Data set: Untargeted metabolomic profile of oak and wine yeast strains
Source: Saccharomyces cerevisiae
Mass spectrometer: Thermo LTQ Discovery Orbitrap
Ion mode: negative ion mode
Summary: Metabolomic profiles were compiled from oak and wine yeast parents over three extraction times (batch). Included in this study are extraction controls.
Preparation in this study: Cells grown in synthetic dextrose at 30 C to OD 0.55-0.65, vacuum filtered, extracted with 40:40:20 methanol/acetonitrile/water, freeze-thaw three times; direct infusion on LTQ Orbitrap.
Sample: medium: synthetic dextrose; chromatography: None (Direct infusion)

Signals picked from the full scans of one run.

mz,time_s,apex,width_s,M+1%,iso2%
72.755,13,5.8e4,7,-,-
338.989,13,4.0e4,7,-,-
654.122,13,3.3e4,4,-,-
131.083,14,1.4e5,15,-,-
163.790,14,8.5e4,3,-,-
654.594,14,7.5e4,2,-,-
163.680,14,7.0e4,4,-,-
679.514,14,5.2e4,6,-,-
99.009,14,4.4e4,24,-,-
277.033,14,3.4e5,6,-,-
146.046,14,3.0e5,13,-,-
224.948,14,1.1e5,9,-,-
168.991,14,8.2e4,8,-,-
132.030,14,8.0e4,7,-,-
72.785,14,5.9e4,10,-,-
163.841,14,5.8e4,5,-,-
72.764,14,4.6e4,3,-,-
163.706,14,4.4e4,6,-,-
397.076,14,4.2e4,5,-,-
232.902,14,4.0e4,10,-,-
354.152,14,3.3e4,5,-,-
655.197,15,3.9e5,3,-,-
145.062,15,2.6e5,15,-,-
655.290,15,2.4e5,2,-,-
654.764,15,1.6e5,5,-,-
325.125,15,9.2e4,6,-,-
163.717,15,7.7e4,5,-,-
72.789,15,6.4e4,7,-,-
195.624,15,4.2e4,6,-,-
655.638,15,2.2e5,2,-,-
655.751,15,1.6e5,4,-,-
163.805,15,9.6e4,6,-,-
163.879,15,9.6e4,3,-,-
163.854,15,9.2e4,3,-,-
655.720,15,8.2e4,4,-,-
72.842,15,7.7e4,3,-,-
163.830,15,6.7e4,11,-,-
72.820,15,6.5e4,4,-,-
72.804,15,6.0e4,4,-,-
72.809,15,5.5e4,9,-,-
